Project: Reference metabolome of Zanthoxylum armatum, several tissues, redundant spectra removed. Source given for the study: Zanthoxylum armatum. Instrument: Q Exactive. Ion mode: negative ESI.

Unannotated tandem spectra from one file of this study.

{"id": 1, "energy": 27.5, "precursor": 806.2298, "mzs": [61.9883], "intensities": [100]}

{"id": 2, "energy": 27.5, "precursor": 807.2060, "mzs": [61.9883, 429.7097, 148.0242, 500.3250, 422.9539, 129.0480, 63.9927, 419.0211], "intensities": [100, 4, 3, 3, 3, 3, 3, 3]}

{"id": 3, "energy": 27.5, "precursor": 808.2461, "mzs": [61.9883], "intensities": [100]}

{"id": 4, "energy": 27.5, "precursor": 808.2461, "mzs": [61.9883], "intensities": [100]}

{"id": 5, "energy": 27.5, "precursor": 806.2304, "mzs": [61.9883], "intensities": [100]}

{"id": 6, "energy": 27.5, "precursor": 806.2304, "mzs": [61.9883], "intensities": [100]}

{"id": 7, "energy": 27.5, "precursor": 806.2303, "mzs": [61.9883], "intensities": [100]}

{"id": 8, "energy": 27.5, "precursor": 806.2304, "mzs": [61.9883], "intensities": [100]}

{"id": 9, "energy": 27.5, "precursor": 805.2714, "mzs": [371.1135, 343.1187, 136.0168, 151.0401, 137.0246, 61.9883, 715.2386, 372.1176, 109.0296, 344.1219, 187.0397, 70.0781, 159.0453, 283.0969, 687.2430, 59.0136, 121.0294, 95.0139, 697.2305, 135.0450, 189.0562, 716.2517], "intensities": [100, 58, 39, 38, 29, 20, 15, 10, 8, 5, 5, 4, 4, 4, 4, 4, 4, 3, 3, 3, 3, 3]}

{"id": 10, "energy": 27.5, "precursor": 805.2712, "mzs": [371.1133, 343.1183, 136.0166, 151.0401, 137.0245, 61.9883, 372.1175, 715.2368, 109.0296, 697.2260, 187.0400, 344.1221, 159.0452, 687.2440, 716.2442, 121.0296, 95.0139, 253.0875, 175.0401, 123.0452, 125.0242, 123.0087], "intensities": [100, 64, 52, 48, 32, 12, 12, 11, 9, 8, 6, 6, 5, 4, 4, 4, 4, 4, 3, 3, 3, 3]}

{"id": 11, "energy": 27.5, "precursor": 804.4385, "mzs": [61.9883], "intensities": [100]}

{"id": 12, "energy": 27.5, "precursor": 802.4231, "mzs": [61.9883], "intensities": [100]}

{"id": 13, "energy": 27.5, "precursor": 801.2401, "mzs": [59.0138, 711.2094, 123.0089, 355.0812, 61.9883], "intensities": [100, 6, 5, 4, 3]}

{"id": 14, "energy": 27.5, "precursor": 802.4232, "mzs": [61.9883], "intensities": [100]}

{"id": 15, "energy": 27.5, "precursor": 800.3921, "mzs": [61.9883], "intensities": [100]}

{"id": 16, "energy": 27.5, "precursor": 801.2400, "mzs": [59.0138, 711.2076, 61.9883, 355.0821, 123.0090], "intensities": [100, 3, 3, 3, 2]}

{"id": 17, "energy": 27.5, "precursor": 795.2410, "mzs": [61.9882, 137.0245, 343.3063, 70.1013, 66.9028], "intensities": [100, 34, 29, 29, 26]}

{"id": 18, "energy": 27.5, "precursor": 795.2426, "mzs": [371.1133, 341.1028, 137.0247, 61.9881, 109.0294, 372.1161, 80.9168, 176.0474, 121.0292, 357.1334, 189.0557, 125.0242, 191.0560, 141.1583, 112.0578, 128.1492, 442.6981, 127.0115, 491.1960, 385.3158, 96.9600, 214.2701], "intensities": [100, 31, 27, 21, 18, 15, 10, 9, 7, 7, 7, 6, 5, 5, 5, 5, 5, 5, 5, 5, 4, 4]}

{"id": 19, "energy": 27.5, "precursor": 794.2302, "mzs": [61.9883], "intensities": [100]}

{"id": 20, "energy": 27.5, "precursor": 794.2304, "mzs": [61.9883], "intensities": [100]}

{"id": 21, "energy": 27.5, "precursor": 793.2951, "mzs": [116.9286, 99.9258, 117.9286, 117.0193], "intensities": [100, 11, 5, 2]}

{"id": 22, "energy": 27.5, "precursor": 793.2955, "mzs": [116.9286, 99.9258, 117.9287], "intensities": [100, 11, 5]}

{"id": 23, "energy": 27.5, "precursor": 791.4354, "mzs": [277.2171, 209.1183, 61.9884, 791.4276, 227.1285, 497.3138, 661.2675, 408.0472, 178.9961, 334.7399], "intensities": [100, 82, 43, 19, 14, 10, 9, 9, 9, 9]}

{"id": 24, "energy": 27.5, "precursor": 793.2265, "mzs": [61.9883, 387.1108, 371.1137, 283.0628, 243.8562, 388.2106, 116.9279, 71.9961], "intensities": [100, 19, 18, 16, 15, 15, 13, 13]}

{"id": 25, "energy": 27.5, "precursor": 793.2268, "mzs": [116.9287, 61.9880, 458.8707, 371.1168, 101.9883, 291.7744, 176.9784], "intensities": [100, 21, 11, 10, 10, 9, 9]}

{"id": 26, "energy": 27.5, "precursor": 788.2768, "mzs": [206.0821, 58.0297, 164.0716, 207.0854, 147.0451, 59.0137, 250.0717, 223.0612, 165.0752, 387.1657], "intensities": [100, 50, 38, 6, 6, 4, 3, 2, 2, 2]}

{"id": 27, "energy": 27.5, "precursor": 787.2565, "mzs": [61.9883, 724.2606, 299.0195, 562.2081, 271.0245, 270.0168, 725.2647, 241.0140, 298.0114, 245.0088, 242.0215, 461.0731, 300.0260, 563.2145], "intensities": [100, 31, 27, 19, 13, 11, 6, 6, 6, 6, 4, 4, 3, 3]}

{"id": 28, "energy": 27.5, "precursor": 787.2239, "mzs": [355.0820, 341.1029, 137.0247, 327.0868, 176.0476, 697.1893, 109.0296, 61.9883, 121.0296, 356.0849, 187.0402, 159.0456, 95.0136, 342.1055, 123.0454, 69.0346, 93.0343, 175.0392, 311.0914, 373.1200, 59.0137, 147.0446], "intensities": [100, 50, 20, 19, 15, 15, 13, 12, 9, 9, 6, 5, 5, 5, 4, 4, 4, 4, 4, 4, 3, 3]}

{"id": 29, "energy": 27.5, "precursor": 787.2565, "mzs": [61.9883, 724.2615, 299.0196, 562.2061, 270.0173, 298.0109, 271.0246, 461.0720, 241.0144, 725.2638, 755.2863, 245.0093, 242.0216, 300.0260, 71.0141], "intensities": [100, 20, 19, 10, 8, 7, 7, 7, 5, 5, 4, 4, 3, 3, 2]}

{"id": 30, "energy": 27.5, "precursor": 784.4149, "mzs": [61.9883, 784.4232, 80.9652], "intensities": [100, 7, 6]}

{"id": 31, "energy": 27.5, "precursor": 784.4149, "mzs": [61.9883, 784.4232, 80.9652], "intensities": [100, 7, 6]}

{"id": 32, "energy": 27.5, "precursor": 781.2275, "mzs": [61.9881, 371.1147, 624.0285, 151.0406, 770.2629, 343.1181], "intensities": [100, 76, 51, 40, 37, 36]}

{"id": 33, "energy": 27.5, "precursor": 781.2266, "mzs": [61.9883, 411.1813, 371.1124, 342.1086, 151.0397, 137.0246, 136.0171, 191.0566, 343.1173, 163.0400, 486.2060, 125.0242, 290.2026, 730.8094, 184.8934, 249.0144, 183.2317, 59.0135, 151.9251], "intensities": [100, 36, 28, 20, 20, 19, 18, 16, 16, 15, 12, 12, 11, 11, 11, 10, 10, 10, 9]}

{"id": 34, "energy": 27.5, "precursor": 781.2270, "mzs": [61.9884, 116.9286, 371.1135, 343.1157, 137.0242, 450.7834, 288.2003, 143.0328, 191.0568, 108.0542, 110.1478], "intensities": [100, 41, 41, 28, 25, 23, 21, 20, 20, 20, 18]}

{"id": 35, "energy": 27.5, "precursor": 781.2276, "mzs": [61.9882, 371.1129, 137.0242, 151.0392, 136.0168, 343.1166, 96.9604, 125.0246, 650.2033, 191.0563, 116.9281, 181.0229, 322.0126, 78.9368], "intensities": [100, 91, 42, 26, 26, 20, 14, 14, 13, 12, 12, 11, 11, 10]}

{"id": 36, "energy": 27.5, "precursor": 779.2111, "mzs": [371.1119, 61.9882, 121.0290, 160.1327, 341.1015, 444.1422, 153.1421, 109.8615, 98.9856, 159.0470, 141.9128, 66.9044], "intensities": [100, 58, 42, 36, 36, 32, 31, 31, 30, 29, 27, 27]}

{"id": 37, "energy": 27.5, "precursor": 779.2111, "mzs": [371.1128, 341.1034, 372.1141, 61.9882, 57.0124, 300.9073], "intensities": [100, 38, 26, 22, 17, 16]}

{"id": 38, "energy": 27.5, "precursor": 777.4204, "mzs": [277.2170, 209.1182, 201.1131, 777.4139, 61.9883, 253.0930, 513.3082, 235.0828, 227.1292, 278.2213, 116.9288, 445.2079, 697.4135, 437.2011, 171.1033, 721.4156, 59.0138, 514.3095, 677.8657, 71.0140, 392.7749, 212.8671], "intensities": [100, 80, 39, 31, 18, 16, 15, 13, 12, 11, 9, 7, 6, 6, 5, 4, 4, 4, 3, 3, 3, 3]}

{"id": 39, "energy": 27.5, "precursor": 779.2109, "mzs": [371.1134, 61.9883, 341.1036, 137.0244, 372.1154, 713.2229, 109.0297, 176.0477, 187.0390, 355.0824, 189.0566, 121.0293, 75.0090, 103.0036, 116.9292, 125.0239, 774.8710, 93.0346, 69.0345], "intensities": [100, 41, 20, 17, 11, 8, 8, 7, 4, 4, 4, 4, 4, 4, 4, 4, 4, 3, 3]}

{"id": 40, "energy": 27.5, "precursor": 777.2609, "mzs": [243.1600, 285.1707, 225.1496, 59.0138, 197.1548, 244.1635, 447.0939, 286.1744, 284.0327, 255.0295], "intensities": [100, 58, 18, 17, 15, 7, 5, 5, 3, 3]}

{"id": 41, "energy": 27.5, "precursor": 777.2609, "mzs": [243.1600, 285.1707, 225.1496, 59.0138, 197.1548, 244.1635, 447.0939, 286.1744, 284.0327, 255.0295], "intensities": [100, 58, 18, 17, 15, 7, 5, 5, 3, 3]}

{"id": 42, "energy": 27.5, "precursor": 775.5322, "mzs": [61.9883], "intensities": [100]}

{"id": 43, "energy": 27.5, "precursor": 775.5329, "mzs": [61.9883], "intensities": [100]}

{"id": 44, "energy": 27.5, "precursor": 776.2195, "mzs": [61.9883, 371.1136, 341.1029, 343.1179, 137.0242, 176.0478], "intensities": [100, 16, 7, 3, 2, 2]}

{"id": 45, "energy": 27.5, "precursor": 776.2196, "mzs": [61.9883, 371.1133, 341.1033, 343.1195, 176.0483, 372.1191, 137.0248, 121.0301, 342.1078], "intensities": [100, 21, 10, 5, 3, 3, 3, 2, 2]}

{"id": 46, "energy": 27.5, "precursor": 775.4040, "mzs": [277.2173, 61.9883, 225.1133, 695.3995, 721.4153, 207.1023, 171.1026, 199.0979, 461.2025, 775.4025, 253.0930, 235.0829, 696.4048, 722.4201, 278.2202, 443.1914, 513.3040, 78.9590, 59.0138, 71.0137, 101.0241, 163.1126], "intensities": [100, 56, 42, 40, 39, 24, 18, 16, 13, 11, 11, 11, 10, 10, 9, 7, 6, 6, 5, 5, 5, 5]}

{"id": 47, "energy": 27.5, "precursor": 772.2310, "mzs": [61.9883], "intensities": [100]}

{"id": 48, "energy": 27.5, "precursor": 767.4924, "mzs": [88.9881, 60.9931, 369.0978, 133.0297, 59.0138, 177.0194, 89.0244, 193.0508, 178.0271], "intensities": [100, 14, 8, 7, 6, 4, 4, 3, 3]}

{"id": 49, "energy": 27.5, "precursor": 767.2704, "mzs": [355.0820, 137.0245, 411.1811, 356.0854, 109.0295, 342.1102, 163.0401, 327.0875, 136.0166, 187.0398, 151.0399, 95.0139, 177.0558, 159.0453, 123.0089, 162.0322, 175.0405, 357.0967, 125.0245, 205.0500, 121.0296, 161.0607], "intensities": [100, 19, 12, 11, 11, 9, 8, 7, 6, 6, 6, 5, 5, 4, 4, 4, 2, 2, 2, 2, 2, 2]}

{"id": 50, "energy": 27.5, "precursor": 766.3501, "mzs": [61.9883, 209.1186], "intensities": [100, 2]}

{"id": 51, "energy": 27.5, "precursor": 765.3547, "mzs": [88.9880, 89.0244, 60.9931, 88.0041, 87.0088, 61.9883], "intensities": [100, 21, 18, 7, 2, 2]}

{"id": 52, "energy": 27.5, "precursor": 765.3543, "mzs": [88.9881, 60.9930, 89.0245, 88.0041], "intensities": [100, 17, 12, 4]}

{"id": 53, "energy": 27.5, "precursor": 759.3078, "mzs": [191.0560, 353.0875, 85.0295, 192.0595, 93.0346], "intensities": [100, 16, 5, 5, 2]}

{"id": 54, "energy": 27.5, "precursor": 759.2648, "mzs": [371.1132, 137.0244, 357.1342, 372.1166, 109.0295, 61.9883, 136.0166, 187.0399, 176.0477, 151.0399, 121.0295, 175.0396, 125.0245, 159.0447, 171.1027, 343.1184, 355.0809, 123.0451, 358.1360, 205.0505, 218.0581, 95.0139], "intensities": [100, 21, 20, 11, 11, 8, 7, 7, 6, 6, 5, 4, 4, 3, 3, 3, 2, 2, 2, 2, 2, 2]}

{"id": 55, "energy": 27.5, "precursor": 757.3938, "mzs": [61.9884, 78.9590, 277.2148, 757.3961, 88.9883, 373.1664, 146.9828, 225.1140], "intensities": [100, 20, 19, 18, 17, 15, 15, 12]}

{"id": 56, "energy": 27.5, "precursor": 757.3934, "mzs": [61.9883, 757.3961, 277.2170, 225.1128, 721.4183, 461.2010, 209.1191, 181.1217], "intensities": [100, 68, 48, 33, 22, 20, 12, 11]}

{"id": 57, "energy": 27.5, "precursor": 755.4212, "mzs": [209.1182, 309.2071, 197.1183, 227.1288, 253.0928, 291.1965, 210.1217, 59.0138, 83.0503, 171.1025, 111.0817, 71.0138, 211.1343, 310.2112, 163.1130, 235.0823, 293.2115, 101.0245, 165.1284, 61.9883, 225.1134], "intensities": [100, 36, 21, 14, 14, 13, 7, 6, 4, 4, 4, 4, 4, 4, 4, 4, 4, 3, 3, 2, 2]}

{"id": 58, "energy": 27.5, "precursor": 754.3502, "mzs": [61.9883], "intensities": [100]}

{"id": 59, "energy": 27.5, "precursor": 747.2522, "mzs": [59.0138, 614.2014, 747.2513, 615.2037, 526.1490, 646.1907, 512.1312, 687.2324, 527.1533, 473.1854, 455.1728, 601.1949, 647.1965, 513.1378, 496.1386, 688.2288], "intensities": [100, 83, 70, 24, 12, 10, 9, 6, 5, 5, 5, 4, 4, 3, 2, 2]}

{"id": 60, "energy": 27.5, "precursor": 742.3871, "mzs": [61.9883, 209.1183, 277.2170, 278.2206, 201.1132, 210.1220], "intensities": [100, 5, 3, 3, 3, 2]}
